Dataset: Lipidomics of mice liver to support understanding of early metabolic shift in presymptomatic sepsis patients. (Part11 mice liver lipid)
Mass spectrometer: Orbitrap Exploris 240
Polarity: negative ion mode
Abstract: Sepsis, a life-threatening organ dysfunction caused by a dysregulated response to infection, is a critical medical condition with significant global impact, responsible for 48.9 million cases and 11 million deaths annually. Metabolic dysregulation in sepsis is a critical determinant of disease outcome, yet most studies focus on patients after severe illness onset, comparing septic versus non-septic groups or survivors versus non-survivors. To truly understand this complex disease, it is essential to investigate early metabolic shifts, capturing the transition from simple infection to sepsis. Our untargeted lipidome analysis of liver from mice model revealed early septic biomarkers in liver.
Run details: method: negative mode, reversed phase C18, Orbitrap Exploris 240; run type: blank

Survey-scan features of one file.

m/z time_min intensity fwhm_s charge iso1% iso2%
227.894 11.13 3.7e4 7 - - -
371.901 11.13 3.1e4 13 - - -
444.105 11.13 3.0e4 9 - - -
440.909 11.13 2.8e4 62 - - -
351.941 11.13 2.6e4 11 - - -
702.748 11.14 3.0e4 16 - - -
544.839 11.14 2.5e4 17 - - -
784.765 11.14 2.4e4 6 - - -
290.873 11.15 2.7e4 9 - - -
515.115 11.15 2.4e4 5 - - -
341.913 11.16 5.2e4 8 - - -
790.782 11.16 3.7e4 13 - - -
273.827 11.16 3.1e4 11 - - -
619.786 11.16 3.0e4 33 - - -
473.852 11.16 2.5e4 21 - - -
625.803 11.16 2.5e4 18 - - -
222.811 11.18 2.9e4 4 - - -
848.746 11.19 3.3e4 4 - - -
572.790 11.20 2.9e4 4 - - -
622.790 11.21 3.1e4 18 - - -
384.935 11.21 2.5e4 17 - - -
634.762 11.22 2.6e4 17 - - -
658.820 11.22 2.5e4 4 - - -
214.849 11.22 2.5e4 16 - - -
582.818 11.23 3.6e4 9 - - -
526.849 11.23 3.0e4 21 - - -
690.843 11.24 3.8e4 42 - - -
718.789 11.24 3.3e4 9 - - -
842.794 11.24 2.6e4 6 - - -
754.757 11.24 2.6e4 6 - - -
770.734 11.25 2.6e4 9 - - -
544.839 11.26 2.6e4 7 - - -
780.760 11.28 3.6e4 9 - - -
520.832 11.29 3.3e4 30 - - -
593.853 11.29 2.9e4 27 - - -
572.851 11.29 2.6e4 25 - - -
590.834 11.30 3.7e4 15 - - -
225.001 11.30 2.9e4 15 - - -
836.778 11.32 4.1e4 144 - - -
234.761 11.32 3.8e4 22 - - -
